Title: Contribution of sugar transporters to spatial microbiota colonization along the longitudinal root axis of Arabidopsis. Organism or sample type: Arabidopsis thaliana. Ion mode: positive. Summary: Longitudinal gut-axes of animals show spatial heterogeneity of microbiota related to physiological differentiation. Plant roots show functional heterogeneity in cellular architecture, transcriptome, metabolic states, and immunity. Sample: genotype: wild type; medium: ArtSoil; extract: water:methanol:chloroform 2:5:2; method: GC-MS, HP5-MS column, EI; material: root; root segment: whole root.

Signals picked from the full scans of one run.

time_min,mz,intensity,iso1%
17.17,268.998,4.7e3,-
17.17,248.990,4.3e3,-
17.17,384.964,3.9e3,34
17.17,400.987,2.9e4,36
17.17,399.007,9.8e3,36
17.17,534.973,8.9e3,54
17.17,133.046,5.5e3,-
17.17,577.127,5.2e3,53
17.17,413.059,4.9e3,-
17.17,359.065,4.7e3,-
17.17,191.029,3.6e3,-
17.17,518.944,3.5e3,50
17.18,217.096,4.1e3,-
17.26,218.103,3.6e4,20
17.26,368.165,6.6e3,35
17.26,206.078,3.8e3,-
17.27,221.066,1.0e4,-
17.39,78.027,4.3e3,-
17.42,393.163,6.1e3,35
17.42,334.148,3.5e3,37
17.49,217.105,1.2e4,-
17.49,319.159,1.1e4,36
17.49,205.106,5.6e3,-
17.50,290.125,2.5e4,29
17.50,133.064,7.6e3,17
17.50,74.048,5.6e3,-
17.50,117.038,4.0e3,-
17.53,131.086,3.4e3,-
17.58,295.104,2.3e4,29
17.58,207.034,1.9e4,22
17.58,281.053,1.8e4,30
17.58,369.124,1.7e4,38
17.58,355.072,6.1e3,36
17.58,341.020,4.8e3,36
17.60,217.102,8.3e3,-
17.60,245.104,5.6e3,20
17.60,319.158,4.5e3,34
17.60,292.135,3.4e3,-
17.65,78.027,4.3e3,-
17.67,355.342,7.7e3,32
17.67,355.340,7.2e3,34
17.68,204.100,1.1e4,21
17.70,217.106,1.8e4,-
17.70,459.166,5.6e3,-
17.70,129.037,4.8e3,-
17.71,218.109,5.0e3,-
17.71,299.073,2.6e4,27
17.71,357.115,8.2e3,31
17.72,387.144,2.6e4,31
17.72,133.015,3.7e3,-
17.72,471.164,3.6e3,35
17.78,72.044,5.4e3,-
17.78,95.014,4.2e3,-
17.79,217.107,2.8e4,24
17.79,204.100,9.8e3,-
17.79,105.071,4.4e3,-
17.79,357.115,3.2e4,29
17.79,160.079,1.3e4,-
17.79,211.002,6.9e3,17
17.79,89.042,5.9e3,10
17.79,103.056,4.6e3,-
17.79,341.081,4.1e3,-
17.79,147.174,3.7e3,-
17.79,305.144,3.4e3,-
17.80,471.166,2.0e4,37
17.80,247.119,1.5e4,23
17.80,129.071,1.2e4,-
17.80,129.037,1.1e4,-
17.80,157.069,9.6e3,-
17.80,191.092,8.3e3,17
17.80,314.096,8.2e3,-
17.80,133.015,6.6e3,-
17.80,133.051,6.3e3,-
17.80,161.085,5.9e3,-
17.80,101.042,5.1e3,-
17.80,283.043,5.0e3,23
17.80,130.069,5.0e3,-
17.80,189.078,4.8e3,-
17.80,225.053,4.2e3,-
17.83,217.100,6.0e3,-
17.87,470.151,3.7e3,47
17.89,285.280,6.1e3,23
17.89,69.070,3.5e3,-
17.89,129.086,3.4e3,-
17.93,315.103,7.6e3,30
17.93,471.166,3.5e3,36
17.93,387.145,2.4e4,35
17.93,299.073,1.6e4,25
17.93,217.101,7.8e3,-
17.93,357.115,5.2e3,29
18.04,78.026,4.3e3,-
18.06,305.143,6.3e3,29
18.06,129.071,3.8e3,-
18.06,217.106,1.9e4,23
18.06,204.101,1.4e4,-
18.06,292.136,7.8e3,32
18.06,375.149,5.6e3,39
18.09,78.029,4.2e3,-
18.10,116.053,6.9e3,-
18.10,144.084,5.0e3,-
18.10,128.053,6.5e3,-
18.10,338.290,5.1e3,-
18.11,131.070,7.8e3,17
18.12,400.989,3.4e4,36
18.12,267.002,3.0e4,-
18.12,326.972,2.4e4,-
18.12,149.056,2.4e4,-
18.12,324.990,2.0e4,30
18.12,369.122,1.9e4,40
18.12,399.008,1.3e4,43
18.12,279.073,1.0e4,32
18.12,339.041,9.5e3,37
18.12,433.087,9.4e3,28
18.12,205.053,8.9e3,-
18.12,489.060,8.9e3,48
18.12,534.975,8.4e3,45
18.12,299.070,6.9e3,-
18.12,268.998,6.8e3,-
18.12,413.058,6.3e3,-
18.12,248.991,5.8e3,26
18.12,359.064,5.3e3,-
18.12,487.077,5.0e3,-
18.12,384.966,4.8e3,33
18.12,328.968,4.8e3,-
18.12,225.048,4.7e3,-
18.12,477.004,4.5e3,-
18.12,285.045,3.6e3,-
18.12,473.028,3.4e3,44
18.12,191.092,2.7e4,18
18.12,265.026,1.5e4,27
18.12,475.006,1.2e4,-
18.12,460.958,1.2e4,43
18.12,458.975,9.2e3,48
18.12,131.035,9.0e3,17
18.12,268.002,8.3e3,-
18.12,133.047,8.1e3,-
18.12,327.970,8.0e3,-
18.12,319.158,7.8e3,31
18.12,476.007,6.4e3,-
18.12,305.142,6.0e3,-
18.12,145.086,5.9e3,-
18.12,191.029,5.3e3,-
18.12,532.994,4.6e3,51
18.12,725.166,4.4e3,67
18.12,594.945,4.3e3,61
18.12,433.190,3.8e3,-
18.12,563.079,3.5e3,58
18.12,217.107,2.9e4,24
18.12,331.158,2.5e4,31
18.12,205.102,1.0e4,-
18.12,259.118,1.0e4,23
18.12,421.209,7.6e3,41
18.12,307.157,6.8e3,30
18.12,103.057,6.1e3,14
18.12,117.035,5.9e3,-
18.12,262.128,5.3e3,-
18.12,169.069,3.9e3,-
18.13,204.100,1.5e4,-
18.13,91.054,7.5e3,11
18.13,129.057,4.0e3,-
18.13,189.076,3.6e3,-
18.13,97.028,3.4e3,-
18.15,387.144,6.0e3,36
18.25,117.037,1.1e4,11
18.25,369.320,5.4e3,29
18.25,129.037,5.3e3,-
18.29,217.105,1.9e4,20
18.29,191.092,9.6e3,-
18.29,331.158,8.6e3,37
18.29,307.157,5.4e3,27
18.29,262.129,4.4e3,25
18.29,218.106,4.1e3,-
18.29,319.158,5.0e3,-
18.29,259.118,3.7e3,-
18.29,205.106,3.6e3,-
18.34,307.155,3.6e3,32
18.34,217.104,1.3e4,-
18.34,191.091,7.1e3,22
18.34,319.158,4.3e3,34
18.34,103.056,4.3e3,-
18.34,331.157,6.4e3,-
18.37,204.100,1.9e4,23
18.37,361.170,9.4e3,37
18.37,182.076,6.1e3,-
18.37,183.083,3.8e3,-
18.37,169.069,6.2e3,-
18.41,331.158,8.0e3,-
18.41,197.064,7.9e3,16
18.41,270.110,5.0e3,-
18.41,233.103,3.5e3,-
18.41,173.063,3.5e3,16
18.41,129.037,3.4e3,-
18.43,343.157,3.4e3,-
18.43,315.104,3.4e4,25
18.43,299.073,2.8e4,25
18.43,387.144,2.0e4,36
18.43,389.131,9.2e3,33
18.43,221.085,3.4e3,-
18.46,77.032,5.3e3,-
18.46,217.106,2.6e4,26
